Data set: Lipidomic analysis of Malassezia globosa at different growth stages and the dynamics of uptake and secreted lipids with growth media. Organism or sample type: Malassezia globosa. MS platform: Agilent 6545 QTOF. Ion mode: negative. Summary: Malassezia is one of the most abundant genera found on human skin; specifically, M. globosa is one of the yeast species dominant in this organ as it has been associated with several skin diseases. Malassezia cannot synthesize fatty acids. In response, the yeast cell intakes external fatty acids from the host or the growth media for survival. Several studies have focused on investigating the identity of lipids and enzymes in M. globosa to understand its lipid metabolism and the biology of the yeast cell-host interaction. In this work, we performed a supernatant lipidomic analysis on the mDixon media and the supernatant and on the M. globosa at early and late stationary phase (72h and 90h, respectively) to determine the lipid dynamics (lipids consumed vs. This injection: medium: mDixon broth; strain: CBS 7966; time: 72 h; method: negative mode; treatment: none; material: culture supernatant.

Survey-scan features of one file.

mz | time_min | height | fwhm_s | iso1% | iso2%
143.901 | 24.71 | 2.0e3 | 2 | - | -
315.077 | 24.72 | 1.6e3 | 4 | - | -
102.061 | 24.72 | 1.1e3 | 2 | - | -
461.324 | 24.73 | 1.2e3 | 4 | - | -
299.260 | 24.73 | 9.6e2 | 3 | - | -
168.836 | 24.73 | 9.4e2 | 9 | - | -
454.292 | 24.74 | 1.8e3 | 31 | - | -
447.315 | 24.74 | 1.7e3 | 3 | - | -
493.340 | 24.74 | 1.2e3 | 3 | - | -
517.320 | 24.74 | 1.1e3 | 2 | - | -
489.318 | 24.74 | 1.0e3 | 4 | 41 | -
461.331 | 24.74 | 9.6e2 | 5 | - | -
735.582 | 24.74 | 9.4e2 | 18 | - | -
501.362 | 24.74 | 1.3e3 | 3 | - | -
1027.869 | 24.74 | 1.1e3 | 16 | 100 | -
169.834 | 24.74 | 1.1e3 | 4 | - | -
502.365 | 24.74 | 9.9e2 | 2 | - | -
223.044 | 24.74 | 9.5e2 | 6 | - | -
489.323 | 24.75 | 1.2e3 | 5 | - | -
407.284 | 24.75 | 9.6e2 | 6 | - | -
261.004 | 24.76 | 1.2e3 | 9 | - | -
191.015 | 24.76 | 1.9e3 | 19 | - | -
357.014 | 24.76 | 1.0e3 | 14 | - | -
272.984 | 24.77 | 1.5e3 | 5 | - | -
1901.450 | 24.77 | 1.0e3 | 7 | - | -
190.004 | 24.77 | 1.5e3 | 8 | - | -
292.056 | 24.77 | 1.2e3 | 6 | - | -
202.002 | 24.77 | 1.0e3 | 7 | - | -
307.046 | 24.77 | 9.0e2 | 7 | - | -
132.014 | 24.78 | 1.7e3 | 14 | - | -
123.012 | 24.78 | 9.3e2 | 3 | - | -
147.009 | 24.78 | 2.2e3 | 8 | - | -
173.061 | 24.78 | 2.2e3 | 4 | - | -
308.041 | 24.78 | 1.0e3 | 8 | - | -
218.032 | 24.78 | 9.9e2 | 4 | - | -
241.058 | 24.79 | 2.2e3 | 5 | - | -
160.010 | 24.79 | 9.6e2 | 10 | - | -
161.005 | 24.79 | 9.0e2 | 8 | - | -
701.586 | 24.80 | 1.1e3 | 5 | - | -
458.304 | 24.81 | 1.1e3 | 4 | - | -
337.206 | 24.81 | 2.2e3 | 29 | - | -
710.650 | 24.82 | 9.1e2 | 14 | - | -
458.318 | 24.82 | 1.5e3 | 4 | - | -
461.329 | 24.83 | 8.9e2 | 3 | - | -
425.260 | 24.84 | 9.5e2 | 10 | - | -
289.108 | 24.84 | 1.7e3 | 3 | - | -
128.001 | 24.84 | 1.6e3 | 7 | - | -
102.005 | 24.85 | 1.3e3 | 5 | - | -
304.107 | 24.86 | 1.9e3 | 2 | - | -
1028.871 | 24.86 | 8.9e2 | 10 | - | -
133.010 | 24.86 | 2.2e3 | 5 | - | -
305.103 | 24.86 | 2.0e3 | 10 | - | -
104.021 | 24.87 | 2.1e3 | 5 | - | -
128.999 | 24.87 | 2.1e3 | 11 | - | -
134.895 | 24.87 | 1.5e3 | 1 | - | -
129.021 | 24.87 | 1.4e3 | 3 | - | -
143.901 | 24.88 | 1.1e3 | 4 | - | -
218.994 | 24.88 | 1.0e3 | 8 | - | -
246.065 | 24.88 | 9.9e2 | 6 | - | -
203.016 | 24.88 | 9.2e2 | 15 | - | -
495.301 | 24.88 | 1.0e3 | 2 | - | -
501.362 | 24.89 | 9.5e2 | 3 | - | -
488.313 | 24.90 | 1.7e3 | 2 | 41 | -
416.323 | 24.90 | 9.0e2 | 7 | - | -
203.000 | 24.91 | 1.3e3 | 21 | - | -
200.059 | 24.92 | 1.3e3 | 3 | - | -
204.017 | 24.93 | 1.6e3 | 13 | - | -
104.001 | 24.94 | 1.5e3 | 3 | - | -
289.109 | 24.94 | 1.2e3 | 3 | - | -
176.005 | 24.94 | 1.0e3 | 5 | - | -
472.386 | 24.94 | 9.6e2 | 3 | - | -
747.618 | 24.95 | 1.7e3 | 2 | - | -
163.003 | 24.95 | 1.2e3 | 3 | - | -
312.174 | 24.96 | 1.0e3 | 3 | - | -
117.000 | 24.97 | 1.8e3 | 5 | - | -
725.643 | 24.97 | 1.6e3 | 11 | - | -
299.046 | 24.97 | 9.5e2 | 6 | - | -
190.004 | 24.98 | 1.5e3 | 4 | - | -
308.042 | 24.99 | 9.5e2 | 6 | - | -
147.064 | 24.99 | 9.5e2 | 4 | - | -
318.105 | 25.01 | 1.2e3 | 5 | - | -
174.007 | 25.03 | 1.1e3 | 5 | - | -
104.021 | 25.03 | 2.2e3 | 10 | - | -
247.061 | 25.03 | 9.7e2 | 3 | - | -
261.004 | 25.04 | 1.3e3 | 3 | - | -
206.056 | 25.05 | 1.4e3 | 3 | - | -
417.324 | 25.07 | 1.0e3 | 2 | - | -
218.993 | 25.08 | 8.9e2 | 8 | - | -
146.991 | 25.09 | 1.3e3 | 1 | - | -
217.053 | 25.10 | 1.7e3 | 15 | - | -
177.001 | 25.11 | 1.3e3 | 7 | - | -
393.173 | 25.11 | 9.5e2 | 10 | - | -
255.234 | 25.13 | 9.2e2 | 4 | - | -
968.005 | 25.14 | 2.2e3 | 26 | - | -
304.051 | 25.15 | 2.1e3 | 12 | - | -
200.059 | 25.15 | 1.3e3 | 6 | - | -
289.109 | 25.15 | 9.4e2 | 11 | - | -
241.057 | 25.18 | 9.4e2 | 5 | - | -
337.207 | 25.18 | 1.6e3 | 3 | - | -
220.053 | 25.19 | 9.8e2 | 2 | - | -
261.005 | 25.20 | 1.1e3 | 2 | - | -
104.001 | 25.22 | 1.4e3 | 4 | - | -
131.052 | 25.22 | 1.0e3 | 3 | - | -
415.318 | 25.22 | 1.5e3 | 18 | - | -
165.001 | 25.24 | 1.5e3 | 6 | - | -
129.004 | 25.24 | 1.2e3 | 6 | - | -
205.012 | 25.30 | 1.5e3 | 5 | - | -
203.016 | 25.30 | 1.1e3 | 2 | - | -
104.001 | 25.31 | 1.5e3 | 2 | - | -
447.315 | 25.31 | 9.4e2 | 4 | - | -
128.999 | 25.32 | 1.6e3 | 6 | - | -
116.928 | 25.32 | 1.2e3 | 5 | - | -
190.004 | 25.33 | 1.3e3 | 8 | - | -
415.309 | 25.33 | 1.1e3 | 3 | - | -
415.316 | 25.35 | 1.3e3 | 6 | - | -
170.987 | 25.36 | 9.4e2 | 2 | - | -
156.014 | 25.37 | 1.1e3 | 4 | - | -
216.054 | 25.37 | 1.2e3 | 3 | - | -
161.063 | 25.38 | 1.2e3 | 1 | - | -
217.053 | 25.39 | 1.1e3 | 18 | - | -
175.004 | 25.39 | 1.1e3 | 4 | - | -
955.971 | 25.44 | 1.6e3 | 11 | - | -
415.307 | 25.45 | 9.5e2 | 5 | - | -
271.988 | 25.47 | 9.2e2 | 3 | - | -
415.316 | 25.49 | 1.2e3 | 6 | - | -
147.009 | 25.51 | 1.9e3 | 1 | - | -
190.004 | 25.52 | 1.2e3 | 2 | - | -
167.038 | 25.55 | 9.2e2 | 10 | - | -
358.984 | 25.55 | 1.1e3 | 2 | - | -
113.003 | 25.57 | 1.7e3 | 4 | - | -
129.976 | 25.58 | 1.0e3 | 3 | - | -
161.006 | 25.58 | 9.0e2 | 22 | - | -
232.013 | 25.59 | 9.5e2 | 5 | - | -
1647.985 | 25.60 | 9.7e2 | 50 | 41 | -
146.012 | 25.61 | 1.1e3 | 3 | - | -
291.069 | 25.63 | 9.0e2 | 2 | - | -
171.831 | 25.64 | 9.1e2 | 8 | - | -
102.957 | 25.64 | 1.6e3 | 5 | - | -
957.968 | 25.65 | 9.1e2 | 7 | - | -
251.055 | 25.67 | 1.0e3 | 2 | - | -
175.004 | 25.68 | 1.1e3 | 4 | - | -
104.001 | 25.68 | 1.7e3 | 2 | - | -
730.623 | 25.69 | 9.6e2 | 4 | - | -
415.320 | 25.70 | 9.9e2 | 2 | - | -
284.269 | 25.70 | 9.8e2 | 2 | - | -
104.954 | 25.71 | 9.5e2 | 1 | - | -
263.058 | 25.71 | 9.5e2 | 3 | - | -
128.002 | 25.72 | 1.6e3 | 5 | - | -
143.901 | 25.72 | 9.1e2 | 3 | - | -
357.986 | 25.73 | 1.1e3 | 6 | - | -
202.999 | 25.75 | 9.7e2 | 3 | - | -
384.935 | 25.75 | 1.4e3 | 7 | - | -
161.063 | 25.76 | 1.0e3 | 4 | - | -
415.316 | 25.76 | 1.3e3 | 4 | - | -
292.055 | 25.78 | 1.0e3 | 10 | - | -
415.308 | 25.79 | 1.2e3 | 5 | - | -
358.983 | 25.79 | 1.0e3 | 3 | - | -
315.077 | 25.81 | 9.9e2 | 2 | - | -
242.176 | 25.81 | 9.7e2 | 4 | - | -
304.107 | 25.81 | 9.6e2 | 3 | - | -
129.003 | 25.83 | 1.2e3 | 7 | - | -
488.313 | 25.83 | 9.6e2 | 22 | - | -
206.055 | 25.84 | 1.1e3 | 2 | - | -
116.929 | 25.85 | 1.3e3 | 3 | - | -
315.076 | 25.85 | 9.1e2 | 8 | - | -
129.976 | 25.85 | 8.9e2 | 2 | - | -
264.056 | 25.86 | 1.5e3 | 2 | - | -
147.065 | 25.88 | 9.1e2 | 4 | - | -
305.048 | 25.90 | 1.6e3 | 3 | - | -
444.323 | 25.90 | 1.0e3 | 4 | - | -
303.055 | 25.90 | 9.5e2 | 3 | - | -
241.057 | 25.92 | 1.4e3 | 9 | - | -
415.316 | 25.92 | 1.3e3 | 17 | - | -
128.999 | 25.98 | 1.9e3 | 3 | - | -
201.056 | 25.98 | 9.9e2 | 2 | - | -
217.054 | 25.99 | 1.1e3 | 16 | - | -
415.308 | 25.99 | 1.1e3 | 2 | - | -
452.923 | 26.01 | 1.1e3 | 6 | - | -
233.009 | 26.01 | 1.0e3 | 8 | - | -
472.316 | 26.03 | 1.3e3 | 19 | - | -
134.895 | 26.03 | 1.6e3 | 1 | - | -
454.292 | 26.03 | 9.0e2 | 14 | - | -
314.080 | 26.04 | 1.5e3 | 9 | - | -
232.012 | 26.04 | 9.3e2 | 8 | - | -
177.002 | 26.06 | 1.5e3 | 2 | - | -
112.007 | 26.07 | 1.0e3 | 6 | - | -
520.910 | 26.08 | 1.5e3 | 2 | - | -
247.061 | 26.09 | 9.2e2 | 5 | - | -
146.012 | 26.10 | 9.4e2 | 5 | - | -
415.320 | 26.11 | 1.2e3 | 2 | - | -
224.029 | 26.12 | 1.4e3 | 11 | - | -
339.329 | 26.13 | 9.8e2 | 5 | - | -
381.234 | 26.14 | 9.1e2 | 2 | - | -
175.003 | 26.14 | 9.0e2 | 4 | - | -
415.316 | 26.15 | 1.3e3 | 6 | - | -
118.997 | 26.15 | 9.1e2 | 1 | - | -
172.064 | 26.16 | 1.1e3 | 3 | - | -
191.001 | 26.17 | 1.7e3 | 4 | - | -
241.058 | 26.19 | 1.2e3 | 8 | - | -
180.973 | 26.19 | 1.1e3 | 5 | - | -
104.997 | 26.21 | 2.3e3 | 25 | - | -
129.002 | 26.21 | 1.3e3 | 3 | - | -
128.999 | 26.23 | 1.7e3 | 16 | - | -
415.308 | 26.24 | 1.7e3 | 1 | - | -
139.007 | 26.25 | 1.7e3 | 5 | - | -
158.975 | 26.26 | 9.0e2 | 4 | - | -
457.300 | 26.27 | 1.6e3 | 7 | - | -
238.932 | 26.29 | 9.0e2 | 6 | - | -
206.056 | 26.30 | 1.2e3 | 3 | - | -
415.312 | 26.31 | 1.3e3 | 3 | - | -
176.005 | 26.31 | 1.1e3 | 3 | - | -
217.055 | 26.31 | 9.5e2 | 5 | - | -
242.177 | 26.32 | 1.1e3 | 5 | - | -
304.051 | 26.34 | 1.2e3 | 2 | - | -
289.108 | 26.34 | 9.0e2 | 1 | - | -
167.836 | 26.35 | 1.2e3 | 4 | - | -
166.042 | 26.37 | 1.2e3 | 3 | - | -
161.063 | 26.37 | 1.2e3 | 2 | - | -
129.004 | 26.39 | 1.0e3 | 3 | - | -
371.066 | 26.39 | 9.5e2 | 2 | - | -
149.009 | 26.40 | 1.5e3 | 17 | - | -
315.076 | 26.40 | 9.9e2 | 3 | - | -
264.056 | 26.41 | 1.0e3 | 6 | - | -
265.148 | 26.42 | 1.0e3 | 3 | - | -
446.322 | 26.44 | 1.0e3 | 5 | - | -
415.308 | 26.45 | 1.8e3 | 3 | - | -
415.315 | 26.45 | 1.5e3 | 12 | - | -
174.007 | 26.46 | 1.2e3 | 2 | - | -
104.001 | 26.49 | 1.2e3 | 9 | - | -
241.057 | 26.50 | 1.2e3 | 2 | - | -
305.048 | 26.52 | 1.4e3 | 2 | - | -
170.832 | 26.53 | 9.8e2 | 2 | - | -
202.999 | 26.56 | 9.3e2 | 17 | - | -
271.988 | 26.57 | 9.0e2 | 4 | - | -
1647.983 | 26.59 | 1.1e3 | 13 | - | -
128.002 | 26.60 | 1.2e3 | 2 | - | -
119.052 | 26.61 | 1.3e3 | 6 | - | -
217.055 | 26.62 | 9.3e2 | 10 | - | -
128.999 | 26.62 | 1.4e3 | 29 | - | -
134.894 | 26.62 | 1.2e3 | 3 | - | -
272.984 | 26.63 | 1.6e3 | 5 | - | -
114.005 | 26.63 | 1.1e3 | 5 | - | -
206.057 | 26.64 | 9.2e2 | 5 | - | -
191.015 | 26.64 | 9.0e2 | 5 | - | -
123.012 | 26.65 | 1.0e3 | 3 | - | -
747.617 | 26.65 | 1.2e3 | 10 | - | -
429.269 | 26.66 | 1.4e3 | 4 | - | -
102.005 | 26.66 | 1.3e3 | 2 | - | -
169.834 | 26.66 | 1.2e3 | 10 | - | -
129.976 | 26.66 | 1.1e3 | 10 | - | -
165.001 | 26.67 | 8.9e2 | 4 | - | -
136.863 | 26.70 | 1.5e3 | 2 | - | -
218.928 | 26.70 | 1.1e3 | 3 | - | -
217.053 | 26.70 | 9.7e2 | 15 | - | -
762.603 | 26.71 | 1.1e3 | 37 | 47 | -
102.957 | 26.72 | 1.5e3 | 2 | - | -
509.317 | 26.73 | 2.0e3 | 27 | - | -
255.233 | 26.73 | 1.1e3 | 3 | - | -
167.836 | 26.73 | 1.2e3 | 5 | - | -
730.621 | 26.74 | 1.5e3 | 36 | - | -
316.948 | 26.75 | 1.9e3 | 18 | - | -
139.007 | 26.75 | 1.8e3 | 5 | - | -
454.291 | 26.75 | 1.5e3 | 9 | - | -
446.320 | 26.75 | 1.4e3 | 8 | - | -
1176.782 | 26.76 | 9.5e2 | 27 | - | -
238.932 | 26.76 | 9.0e2 | 4 | - | -
271.988 | 26.77 | 1.3e3 | 4 | - | -
104.954 | 26.77 | 1.0e3 | 2 | - | -
805.986 | 26.77 | 8.9e2 | 2 | - | -
588.897 | 26.78 | 9.6e2 | 4 | - | -
339.328 | 26.78 | 9.7e2 | 5 | - | -
493.340 | 26.78 | 8.9e2 | 3 | - | -
186.007 | 26.79 | 1.3e3 | 3 | - | -
114.005 | 26.80 | 1.1e3 | 6 | - | -
412.311 | 26.80 | 1.1e3 | 6 | - | -
177.002 | 26.81 | 1.1e3 | 4 | - | -
305.048 | 26.81 | 1.1e3 | 1 | - | -
471.333 | 26.81 | 1.0e3 | 17 | - | -
461.330 | 26.82 | 1.6e3 | 11 | - | -
452.923 | 26.82 | 1.2e3 | 12 | - | -
458.318 | 26.82 | 2.1e3 | 7 | - | -
501.363 | 26.82 | 1.6e3 | 9 | - | -
657.395 | 26.83 | 1.3e3 | 5 | 42 | -
444.321 | 26.83 | 1.1e3 | 16 | - | -
500.364 | 26.83 | 1.0e3 | 5 | - | -
471.382 | 26.83 | 2.0e3 | 22 | - | -
399.312 | 26.83 | 1.2e3 | 4 | - | -
413.308 | 26.84 | 1.9e3 | 6 | - | -
416.324 | 26.84 | 1.8e3 | 14 | - | -
144.052 | 26.85 | 1.5e3 | 3 | - | -
443.351 | 26.85 | 2.1e3 | 26 | - | -
487.364 | 26.86 | 1.9e3 | 14 | - | -
255.234 | 26.86 | 1.1e3 | 2 | - | -
472.316 | 26.87 | 1.7e3 | 18 | - | -
474.316 | 26.89 | 1.8e3 | 8 | - | -
447.314 | 26.90 | 1.8e3 | 19 | - | -
414.311 | 26.91 | 1.3e3 | 8 | - | -
415.310 | 26.92 | 2.2e3 | 6 | - | -
134.894 | 26.92 | 1.9e3 | 10 | - | -
180.973 | 26.92 | 1.2e3 | 17 | - | -
213.014 | 26.92 | 9.3e2 | 4 | - | -
500.311 | 26.93 | 1.0e3 | 15 | - | -
186.956 | 26.93 | 9.5e2 | 13 | - | -
335.013 | 26.94 | 1.1e3 | 9 | - | -
559.317 | 26.94 | 1.0e3 | 10 | - | -
475.316 | 26.94 | 9.2e2 | 9 | - | -
543.315 | 26.95 | 1.2e3 | 4 | - | -
501.324 | 26.95 | 1.2e3 | 6 | - | -
415.319 | 26.95 | 1.7e3 | 13 | - | -
265.149 | 26.95 | 1.2e3 | 7 | - | -
754.628 | 26.96 | 9.4e2 | 11 | - | -
501.308 | 26.97 | 1.1e3 | 17 | - | -
490.315 | 26.97 | 2.0e3 | 8 | - | -
116.920 | 26.97 | 1.4e3 | 7 | - | -
573.309 | 26.97 | 9.5e2 | 9 | - | -
158.976 | 26.98 | 1.4e3 | 6 | - | -
145.898 | 26.98 | 9.5e2 | 6 | - | -
133.923 | 26.98 | 9.1e2 | 15 | - | -
218.928 | 26.98 | 1.7e3 | 14 | - | -
593.132 | 26.98 | 1.2e3 | 6 | - | -
824.632 | 26.98 | 1.0e3 | 11 | - | -
769.623 | 26.99 | 1.2e3 | 13 | - | -
381.233 | 26.99 | 1.2e3 | 3 | - | -
533.313 | 26.99 | 1.0e3 | 10 | - | -
129.000 | 27.00 | 9.9e2 | 13 | - | -
418.326 | 27.01 | 1.2e3 | 12 | - | -
826.632 | 27.01 | 1.2e3 | 10 | - | -
326.189 | 27.01 | 1.1e3 | 4 | - | -
118.899 | 27.01 | 9.6e2 | 3 | - | -
429.304 | 27.02 | 2.2e3 | 20 | - | -
443.320 | 27.02 | 9.7e2 | 10 | - | -
128.001 | 27.03 | 1.1e3 | 1 | - | -
163.003 | 27.04 | 1.3e3 | 4 | - | -
428.307 | 27.05 | 1.4e3 | 14 | - | -
463.313 | 27.05 | 1.1e3 | 8 | - | -
825.630 | 27.05 | 1.5e3 | 10 | - | -
557.370 | 27.06 | 1.6e3 | 16 | - | -
116.921 | 27.06 | 1.4e3 | 9 | - | -
475.308 | 27.07 | 1.3e3 | 18 | - | -
502.324 | 27.07 | 1.1e3 | 10 | - | -
430.307 | 27.07 | 9.4e2 | 8 | - | -
337.206 | 27.07 | 1.6e3 | 8 | - | -
559.330 | 27.07 | 1.4e3 | 11 | - | -
533.317 | 27.07 | 1.1e3 | 6 | - | -
556.373 | 27.08 | 1.1e3 | 18 | - | -
125.899 | 27.08 | 9.8e2 | 6 | - | -
458.316 | 27.08 | 1.2e3 | 7 | - | -
501.323 | 27.09 | 9.9e2 | 9 | - | -
490.320 | 27.10 | 1.6e3 | 14 | - | -
532.319 | 27.10 | 1.6e3 | 16 | - | -
201.056 | 27.10 | 9.5e2 | 5 | - | -
558.331 | 27.10 | 1.3e3 | 7 | - | -
104.021 | 27.11 | 9.4e2 | 14 | - | -
142.924 | 27.12 | 1.7e3 | 6 | - | -
156.014 | 27.12 | 1.3e3 | 2 | - | -
463.323 | 27.12 | 1.3e3 | 4 | - | -
175.873 | 27.12 | 1.2e3 | 5 | - | -
118.996 | 27.12 | 1.2e3 | 3 | - | -
247.061 | 27.12 | 1.2e3 | 18 | - | -
530.321 | 27.13 | 2.1e3 | 16 | - | -
491.321 | 27.13 | 1.3e3 | 6 | - | -
560.329 | 27.13 | 9.4e2 | 22 | - | -
463.319 | 27.14 | 1.4e3 | 5 | 47 | -
505.318 | 27.15 | 1.8e3 | 9 | - | -
513.329 | 27.15 | 1.7e3 | 14 | - | -
503.322 | 27.16 | 1.3e3 | 10 | - | -
478.323 | 27.16 | 1.0e3 | 3 | - | -
529.322 | 27.16 | 1.0e3 | 9 | - | -
177.001 | 27.17 | 1.6e3 | 6 | - | -
221.025 | 27.17 | 1.1e3 | 5 | - | -
533.324 | 27.18 | 9.0e2 | 2 | - | -
235.023 | 27.18 | 9.6e2 | 17 | - | -
504.321 | 27.19 | 1.5e3 | 11 | - | -
102.005 | 27.19 | 1.4e3 | 8 | - | -
146.012 | 27.19 | 1.3e3 | 13 | - | -
246.065 | 27.19 | 1.0e3 | 5 | - | -
234.026 | 27.21 | 9.5e2 | 8 | - | -
502.323 | 27.21 | 9.5e2 | 2 | - | -
533.312 | 27.21 | 9.1e2 | 3 | - | -
218.032 | 27.21 | 1.2e3 | 3 | - | -
174.024 | 27.23 | 1.1e3 | 5 | - | -
112.007 | 27.23 | 1.4e3 | 5 | - | -
231.014 | 27.26 | 9.0e2 | 8 | - | -
186.007 | 27.26 | 1.4e3 | 23 | - | -
107.013 | 27.26 | 8.9e2 | 9 | - | -
223.027 | 27.28 | 1.5e3 | 20 | - | -
134.895 | 27.28 | 2.1e3 | 8 | - | -
174.007 | 27.29 | 2.3e3 | 22 | - | -
113.003 | 27.30 | 1.8e3 | 5 | - | -
105.017 | 27.30 | 1.8e3 | 3 | - | -
218.052 | 27.30 | 9.4e2 | 2 | - | -
248.024 | 27.31 | 1.6e3 | 8 | - | -
118.997 | 27.31 | 9.9e2 | 5 | - | -
195.007 | 27.31 | 9.4e2 | 3 | - | -
147.009 | 27.32 | 1.6e3 | 23 | - | -
191.016 | 27.33 | 1.4e3 | 18 | - | -
218.033 | 27.33 | 1.1e3 | 5 | - | -
114.936 | 27.33 | 2.0e3 | 6 | - | -
128.999 | 27.33 | 9.8e2 | 14 | - | -
237.019 | 27.34 | 1.2e3 | 5 | - | -
